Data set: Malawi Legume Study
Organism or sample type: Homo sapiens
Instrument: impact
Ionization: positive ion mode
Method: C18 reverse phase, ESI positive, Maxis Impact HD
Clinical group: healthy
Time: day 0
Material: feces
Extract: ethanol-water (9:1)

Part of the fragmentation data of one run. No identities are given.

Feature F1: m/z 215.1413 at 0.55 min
mz,intensity
91.0471,91
116.0748,999
129.9782,75
158.0270,91
170.0846,53
191.0705,113
197.9880,66
215.1437,622

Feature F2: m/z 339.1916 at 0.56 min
mz,intensity
97.0330,141
116.0723,100
126.9743,80
127.0902,999
155.0838,445
160.9263,82
167.1219,103
173.0951,268
188.0706,94
189.0346,88
194.1233,77
194.1980,103
195.1228,100
199.9457,88
217.9443,74
234.1284,82
238.1077,82
254.1649,74
262.1580,118
264.1376,82
301.1642,74
301.9406,74
302.2242,74
306.1924,127
310.6856,91
313.1610,94
337.1008,501
339.1882,106

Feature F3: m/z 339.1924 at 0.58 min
mz,intensity
102.0603,170
112.0894,125
113.0770,204
124.1059,125
127.0893,999
131.0558,142
154.0916,131
155.0844,465
156.0694,182
157.0969,136
173.0962,568
174.9093,153
192.1178,165
193.0058,170
195.1186,233
210.1331,244
211.0168,142
237.1319,250
254.1691,131
262.1496,165
279.0601,148
306.1082,142
309.1929,148
329.1924,193
332.0551,136
334.1098,170
337.1068,999
339.1924,352

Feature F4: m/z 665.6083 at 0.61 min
mz,intensity
75.0492,80
127.0440,116
138.0571,411
139.0412,83
168.0702,100
186.0755,229
187.0830,106
197.1002,90
198.0816,103
204.0894,999
229.9608,86
231.8414,83
259.0210,70
271.0704,86
273.9547,76
325.0500,76
346.1715,73
347.2031,123
366.1333,103
372.1632,86
433.5285,83
455.2068,96
500.1052,70
525.0490,70
540.0166,103
543.0893,86
604.3093,83
622.0339,385

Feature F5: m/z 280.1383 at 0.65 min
mz,intensity
84.0499,196
104.0555,59
116.0749,582
117.0777,112
119.0556,102
121.0673,35
121.1074,66
125.1367,39
130.0545,112
133.0333,142
136.0793,999
137.0820,119
150.0609,480
151.0454,41
152.0668,61
197.1542,35
204.0183,34
208.1019,34
216.0690,56
230.0985,41
231.0181,33
231.1016,34
261.0943,45
262.0760,57
262.1099,34
264.1197,34
270.1866,34
280.1386,99

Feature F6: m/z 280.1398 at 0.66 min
mz,intensity
84.0501,81
85.0526,25
101.9715,32
104.0630,75
105.0616,41
116.0743,879
117.0751,32
130.0530,105
133.0345,157
136.0794,999
137.0801,91
148.9928,25
150.0608,524
151.0683,62
152.0567,29
168.0604,31
171.0086,27
177.1573,30
186.0789,30
187.0048,29
193.1583,29
217.0751,33
230.0298,30
234.1161,50
240.0288,29
262.0805,80
278.1952,29
280.1374,135

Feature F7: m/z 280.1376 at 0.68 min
mz,intensity
84.0493,87
91.0565,42
104.0559,113
106.0504,38
109.1035,33
116.0744,999
117.0792,26
119.0538,135
130.0544,88
133.0346,87
136.0794,963
137.0846,82
147.0490,34
150.0619,476
152.0586,59
159.0173,25
170.0647,35
216.0740,61
220.0997,33
234.1270,25
235.1436,28
244.9988,41
254.1205,25
260.9985,31
262.0761,46
262.1114,73
264.1191,26
280.1403,135

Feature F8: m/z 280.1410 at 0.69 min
mz,intensity
84.0472,47
91.0541,28
97.1036,33
104.0568,180
107.0482,31
114.0574,43
116.0737,578
117.0769,64
119.0538,156
130.0568,31
133.0377,53
134.0361,35
136.0795,999
137.0829,63
147.0461,78
150.0616,339
185.0587,30
218.1212,35
228.0877,34
233.9506,30
234.0684,31
234.1068,49
237.0689,30
241.9726,39
261.0841,31
263.1111,31
264.1177,32
267.9439,35

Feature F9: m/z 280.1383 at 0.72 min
mz,intensity
83.0891,21
84.0373,24
95.0897,27
97.1069,23
104.0557,102
105.0610,21
114.0604,55
116.0751,734
117.0773,48
119.0501,73
121.0705,23
132.1004,21
136.0790,999
137.0800,148
147.0475,51
150.0601,161
157.1309,25
160.0382,25
161.0256,27
168.0700,37
188.9945,22
212.9976,26
220.1021,27
234.1080,21
257.9255,35
260.1505,22
262.1072,54
280.1372,45

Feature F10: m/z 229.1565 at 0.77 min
mz,intensity
86.0998,221
105.9381,66
111.1118,101
116.0736,923
117.0662,120
129.1229,152
156.1028,104
160.0306,70
163.9407,243
167.1486,85
181.9428,57
184.0393,57
187.0018,60
187.1167,89
192.1482,51
193.0394,73
202.1234,89
204.9660,174
210.1215,63
212.1011,51
213.1327,107
219.0538,79
229.1570,999

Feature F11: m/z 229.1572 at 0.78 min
mz,intensity
86.1019,637
105.9377,60
114.9759,112
116.0756,792
128.9523,121
136.9589,57
157.9820,69
169.9797,95
171.0186,121
173.0109,52
173.1474,57
186.9676,103
201.1383,75
205.1400,126
209.0930,95
229.1578,999

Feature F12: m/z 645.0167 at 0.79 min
mz,intensity
126.0510,285
140.0381,571
144.0566,492
168.0719,349
204.0892,539
205.1009,365
231.0549,444
245.9350,317
312.9153,428
313.0666,301
332.0905,365
345.6646,507
359.7927,349
363.0353,396
373.0057,285
380.2288,301
448.2072,412
497.9977,333
499.0234,444
501.5142,618
517.7578,571
519.0679,365
526.6661,381
538.5302,365
621.9243,349
623.8012,460
634.8554,396
645.0092,999

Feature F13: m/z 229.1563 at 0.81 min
mz,intensity
86.1018,560
113.9663,48
116.0752,935
117.0758,48
121.0755,50
125.0914,62
127.0335,46
132.9642,73
149.0222,89
152.9839,71
165.1681,50
169.0189,59
181.9547,128
185.0144,59
185.1677,43
186.9232,48
186.9568,71
187.0400,46
201.1556,39
204.9707,153
206.9924,48
207.0240,55
211.9808,43
215.0320,73
215.9249,62
219.0155,53
229.1581,999

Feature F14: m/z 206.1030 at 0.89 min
mz,intensity
115.0560,29
118.0698,110
132.0858,40
144.0835,137
146.0633,384
147.0666,32
159.0952,57
170.0633,49
188.0734,999
189.0779,160
206.1030,22

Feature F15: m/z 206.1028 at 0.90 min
mz,intensity
115.0598,28
118.0696,135
130.0700,30
132.0835,61
142.0669,30
143.0763,38
144.0848,107
146.0630,387
147.0670,51
159.0937,70
170.0624,39
188.0729,999
189.0772,134

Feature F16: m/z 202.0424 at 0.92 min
mz,intensity
87.0466,55
91.0581,69
97.0272,69
106.0628,82
108.0179,111
115.0271,65
115.0567,57
116.0313,76
118.0706,120
119.0590,63
120.0192,55
121.0685,452
124.0526,57
129.0240,334
132.0817,101
137.9217,67
138.0284,999
146.0626,147
147.0473,90
167.0591,59
170.0061,76
180.0455,122
188.0722,160
189.0509,191
193.0232,322
193.2454,55
197.0473,53
202.0463,257

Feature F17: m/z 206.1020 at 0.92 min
mz,intensity
117.0624,26
118.0702,108
130.0686,29
132.0849,27
142.0669,32
143.0754,82
144.0847,124
146.0633,474
147.0658,28
159.0948,75
170.0623,40
188.0731,999
189.0767,120
206.1024,30

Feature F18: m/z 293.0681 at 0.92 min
mz,intensity
84.9664,80
103.0574,95
107.0528,65
119.0599,95
120.0865,68
121.0695,298
125.1375,101
129.0230,80
137.0595,95
138.0313,108
147.0354,80
180.0443,95
193.0161,424
202.0405,999
203.1143,71
204.0366,117
211.0257,234
212.0294,77
214.0242,83
214.0707,71
216.0178,68
221.0126,89
225.0413,68
225.9144,74
239.0255,148
243.0473,126
257.0285,68
268.9783,92

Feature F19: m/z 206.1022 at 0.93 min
mz,intensity
118.0684,75
132.0862,42
143.0762,27
144.0842,72
146.0629,271
147.0677,24
159.0944,61
170.0616,25
188.0729,999
189.0763,114

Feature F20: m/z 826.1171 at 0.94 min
mz,intensity
146.0665,24
188.0735,136
189.0816,31
205.0976,214
206.1041,48
207.0405,23
245.9418,36
246.9146,22
246.9375,24
322.0840,21
344.9833,23
352.9458,22
393.9710,23
413.9788,25
438.8251,22
455.9453,21
455.9839,35
458.4960,22
476.0007,30
539.9981,56
558.0240,45
622.0287,999
623.0331,136
623.0836,27
624.0367,51
630.9413,23
644.0121,137
672.7288,25

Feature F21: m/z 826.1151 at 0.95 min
mz,intensity
142.0688,38
146.0629,38
159.0947,41
168.9797,22
188.0719,307
205.0993,247
206.9753,26
208.0379,25
269.9343,29
287.9443,30
289.9480,24
331.0081,33
331.9557,32
393.9726,26
415.9658,36
455.9864,33
456.1021,30
475.9936,41
621.9299,30
622.0290,999
623.0281,143
624.0177,34
624.0811,38
643.9105,24
643.9958,39
644.0265,56
644.5818,25
755.7278,25

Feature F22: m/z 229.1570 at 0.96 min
mz,intensity
86.1015,546
116.0451,24
116.0746,999
117.0751,120
157.0545,24
164.9939,40
166.0893,30
169.0539,23
181.9514,21
204.9632,20
214.9907,21
219.0163,20
223.0285,20
229.1572,843

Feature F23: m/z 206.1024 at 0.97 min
mz,intensity
117.0633,22
118.0689,111
132.0845,57
142.0690,28
143.0760,42
144.0833,109
146.0633,429
147.0647,36
159.0945,67
170.0626,58
188.0729,999
189.0759,108

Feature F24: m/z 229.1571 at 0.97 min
mz,intensity
86.1017,610
95.0766,30
115.9782,20
116.0753,999
117.0794,30
137.0627,22
152.9883,21
160.0288,22
163.9415,31
163.9764,20
181.9556,30
185.1730,24
186.9772,23
229.1561,825

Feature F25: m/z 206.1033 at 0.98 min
mz,intensity
118.0685,106
130.0681,25
132.0835,57
142.0688,28
143.0762,49
144.0835,81
146.0634,340
147.0670,46
159.0941,81
170.0640,47
188.0729,999
189.0760,112

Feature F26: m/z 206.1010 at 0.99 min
mz,intensity
118.0698,141
132.0852,35
142.0682,32
143.0754,48
144.0836,109
146.0633,481
147.0660,44
159.0952,73
170.0620,28
188.0724,999
189.0761,134

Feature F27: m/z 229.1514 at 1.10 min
mz,intensity
86.1014,490
109.0813,23
115.0430,27
116.0738,999
117.0644,22
117.0802,31
131.0709,20
181.9555,57
186.9441,25
197.0115,20
204.9717,31
205.9623,28

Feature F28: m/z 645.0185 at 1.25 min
mz,intensity
157.0449,133
163.0378,143
204.0863,266
232.9226,87
250.0440,174
256.0597,118
301.0737,113
337.0700,195
362.4134,108
369.0319,159
430.0555,87
436.9126,169
450.0900,97
458.7598,174
460.1666,97
461.0773,184
471.9069,87
492.9084,108
500.1245,133
539.9297,164
548.6981,154
552.7670,123
588.1343,128
598.5818,133
624.1351,87
640.0311,169
645.0139,999

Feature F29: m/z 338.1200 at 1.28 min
mz,intensity
127.0936,473
142.1228,447
157.9929,552
165.1254,605
170.9988,421
214.0367,552
240.9560,605
250.7998,999
272.9919,657
291.9351,552
299.8637,500
307.1893,815
314.2141,552
331.2160,473
335.9201,605

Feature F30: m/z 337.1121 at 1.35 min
mz,intensity
99.9903,638
126.0586,500
128.9941,555
142.0200,999
146.0646,555
152.9890,832
167.9851,777
187.0257,527
193.9650,527
213.0839,527
242.9252,500
243.0527,472
245.1058,500
253.0058,582
253.0571,555
262.9723,555
277.0162,666
280.0771,472
289.0932,472
296.8248,888
313.0595,666
331.2036,555
334.8901,500
335.1296,777
335.2076,555

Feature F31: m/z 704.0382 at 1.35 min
mz,intensity
172.9548,89
199.1811,65
204.0854,72
253.9451,89
360.8928,61
362.0234,75
368.9554,89
391.4632,102
409.8694,75
409.9990,65
421.9215,109
439.9865,112
448.3736,75
454.9933,102
459.9562,106
476.9760,89
499.5296,106
516.4467,92
593.2036,82
607.4316,112
622.0428,119
624.5895,65
644.0079,999
644.9902,85
646.0274,68
659.4065,102
662.3968,102
699.9498,119

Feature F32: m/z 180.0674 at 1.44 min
mz,intensity
84.9654,85
105.0371,999
106.0398,53
132.9022,64
135.0226,93
146.0315,79
147.0350,82
157.0372,67
159.0297,82
162.0539,58
162.0935,50
166.0648,85
175.0650,88
176.0105,134
177.0515,91
180.0660,137

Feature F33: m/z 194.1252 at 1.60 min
mz,intensity
86.0994,250
112.9958,202
127.0333,238
135.0466,999
142.9374,238
148.0360,428
170.0230,583
170.9282,273
170.9745,214
177.1165,262
183.0008,238
189.0433,226

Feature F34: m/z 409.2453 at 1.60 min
mz,intensity
98.0636,100
99.0740,57
126.0581,217
141.0697,43
162.0488,62
167.1170,37
182.9270,39
187.1096,37
195.1224,66
215.1418,376
230.0466,46
243.9370,43
245.9428,43
281.1383,36
285.0690,46
312.1438,52
312.1922,207
321.2216,48
325.9374,37
331.2114,37
337.2156,61
337.8271,41
339.2168,87
345.1374,55
369.1804,46
405.9477,52
407.2606,53
409.2411,999

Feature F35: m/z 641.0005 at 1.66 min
mz,intensity
271.9318,666
291.0409,595
332.4088,595
352.9547,523
359.9253,571
416.3427,595
435.9766,547
448.3812,904
451.2177,571
451.8644,666
454.2548,738
476.9304,642
479.4101,999
493.4970,666
514.5910,595
519.0131,833
522.0215,666
524.3537,523
527.2874,904
528.3728,619
533.4935,666
537.3990,619
556.8270,595
592.6108,571
620.8423,595
622.0295,666
622.4993,714
641.0078,761

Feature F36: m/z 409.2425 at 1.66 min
mz,intensity
126.0579,175
127.0614,168
140.9887,198
167.0406,183
173.0105,305
205.0164,175
215.1447,580
216.1425,381
225.0138,183
244.9998,175
249.0120,160
259.0754,244
278.8953,160
300.9500,160
310.1804,244
312.1893,999
313.1436,183
313.1888,427
315.0129,206
338.1991,328
339.2230,320
341.2006,229
348.1335,221
359.2513,221
366.8870,259
368.8733,175
402.8879,267
405.2075,183

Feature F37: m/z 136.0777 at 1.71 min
mz,intensity
87.9895,92
94.0671,90
105.0075,98
105.0360,171
106.0452,131
114.0471,73
136.0794,999

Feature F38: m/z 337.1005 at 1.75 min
mz,intensity
98.9903,595
120.0867,809
131.0950,476
140.0744,476
155.0827,452
179.0774,523
186.1175,380
192.0708,856
213.0327,595
215.1413,571
222.1268,428
229.8474,404
275.1441,452
278.8931,476
290.0632,476
309.9054,452
313.1966,999
333.0137,523

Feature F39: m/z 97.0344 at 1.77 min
mz,intensity
87.0097,999
88.0298,200
90.9522,67
95.0190,76

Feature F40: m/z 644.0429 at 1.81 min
mz,intensity
161.9524,520
177.0541,679
271.9668,560
273.0657,679
285.0647,660
324.9765,600
344.3980,639
361.0066,480
364.9337,699
409.4861,540
417.8594,600
430.8350,480
437.6803,679
445.1716,580
472.0786,600
476.4798,699
479.8138,500
509.4018,940
520.0513,760
532.2497,460
539.9955,480
561.3901,480
565.8172,480
579.0363,480
592.5098,580
640.9962,999
641.4937,720
642.2757,600

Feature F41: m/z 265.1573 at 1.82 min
mz,intensity
81.0794,88
87.0882,72
89.1139,49
95.0865,51
105.0641,55
106.0528,51
116.0741,162
121.0831,49
145.0335,206
149.0495,49
177.0589,999
177.0892,74
178.0639,42
183.9229,69
196.0743,62
206.9667,72
210.0885,81
219.9641,88
220.9060,49
231.1702,53
242.0078,55
243.0058,65
248.0661,79
248.1248,130
249.1372,49
256.1648,65
258.1578,44
265.1573,222

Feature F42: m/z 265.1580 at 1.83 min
mz,intensity
89.1109,80
97.1082,92
98.0630,52
116.0781,163
120.0819,145
121.0887,49
121.9955,101
133.9747,80
143.0003,61
145.0337,172
149.0153,80
149.0628,120
155.9867,92
161.0231,80
177.0265,58
177.0581,999
178.0403,83
187.1237,74
207.0531,89
223.0030,178
229.9306,108
239.0440,49
247.2477,55
248.1295,132
251.1606,83
257.1339,74

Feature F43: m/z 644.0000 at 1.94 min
mz,intensity
207.1022,52
265.0885,54
302.9790,52
305.0708,97
343.0079,66
365.9043,50
369.0448,50
382.8239,56
402.9589,56
429.0107,75
460.8679,63
467.1328,59
470.9555,61
484.4750,63
502.5241,70
510.3793,50
511.0207,63
512.0459,66
514.5766,88
519.8517,77
527.5007,68
537.4534,56
556.8500,50
557.8340,77
595.5703,72
602.0093,97
641.0013,93
644.0081,999

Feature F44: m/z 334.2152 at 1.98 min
mz,intensity
119.0502,331
128.9646,129
134.9441,159
147.0448,999
148.0486,411
149.0650,343
163.0385,129
171.1462,417
186.1222,159
187.1483,135
188.1729,135
189.1025,141
204.1075,208
208.0061,159
215.1407,135
215.9749,141
224.9416,129
229.9528,153
232.8667,147
233.0512,129
236.9659,184
241.0440,215
271.9734,239
279.0588,147
282.8980,153
284.9438,129
290.9024,184
331.2164,233

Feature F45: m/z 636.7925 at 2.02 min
mz,intensity
116.0770,102
126.0615,122
169.1326,80
186.0731,96
187.0781,141
189.8656,77
204.0923,999
213.1320,176
216.0256,90
230.0952,122
248.1000,83
366.8466,80
388.7476,99
412.1362,83
425.0966,86
458.0197,90
471.0553,83
499.1222,77
506.0004,109
518.9778,77
555.7660,86
563.1335,93
571.3212,109
584.6668,106
587.1923,77
587.2421,118
602.0093,141
635.2206,115

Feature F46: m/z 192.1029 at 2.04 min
mz,intensity
85.0326,51
93.0775,70
118.0013,77
134.0693,80
140.0367,51
167.9485,80
168.9046,83
168.9473,54
168.9847,83
173.0259,64
174.0948,54
192.1058,999

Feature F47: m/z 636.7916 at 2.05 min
mz,intensity
126.0558,190
138.0584,484
168.0633,136
169.0744,82
169.1386,117
186.0740,221
204.0888,999
263.9979,76
267.0788,82
274.0649,85
279.0677,107
313.2075,120
334.1013,79
345.1787,155
365.0184,79
381.1375,89
383.6793,92
399.1893,130
413.1160,104
447.1498,85
512.3162,79
574.9406,130
586.6690,107
602.0217,92
610.9537,85
615.4764,79
634.2726,89
634.7634,95

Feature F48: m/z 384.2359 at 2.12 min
mz,intensity
86.1021,999
87.1026,161
126.0612,86
141.1409,103
157.1254,179
157.1379,295
173.0967,124
179.0726,86
183.1531,106
184.9426,89
185.1317,378
220.0346,82
244.1677,175
248.0980,89
273.0677,93
298.8905,89
314.1854,120
331.2196,364
334.2468,113
338.9979,86
341.2206,436
342.2234,86
352.0223,93
365.0586,110
365.1792,89
366.1802,86
366.3917,117
384.2361,851

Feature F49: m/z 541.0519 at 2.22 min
mz,intensity
108.0526,60
116.0306,40
156.0143,539
157.0164,35
164.0715,36
186.0824,44
204.0736,37
213.9821,37
246.0098,60
270.9258,35
271.0341,999
272.0169,74
272.0358,122
273.0302,66
288.9116,36
339.2214,35
340.9735,35
363.0167,46
367.6517,40
378.9498,47
389.4532,55
394.0168,42
436.0402,46
460.0998,52
483.0501,42
483.4455,37
512.0961,48
523.2055,37

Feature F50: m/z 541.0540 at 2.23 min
mz,intensity
133.0636,84
156.0153,389
158.0070,84
271.0333,999
271.1241,112
272.0345,280
273.0321,321
274.0222,116
274.9532,93
281.1141,100
305.9220,90
310.1743,87
317.9305,96
329.0981,80
371.0893,93
381.9593,96
400.9342,103
413.0379,100
413.0669,87
417.0242,122
424.9908,87
448.9760,84
457.9838,93
460.7101,122
485.2626,84
499.1434,93
501.0023,125
504.7711,106

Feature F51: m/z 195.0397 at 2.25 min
mz,intensity
83.0565,285
103.0584,417
105.0757,209
116.9981,373
135.0453,999
172.0141,329
172.1422,220
174.0081,209
174.0489,494
177.0290,220
178.0313,362
184.9946,198
191.0045,241
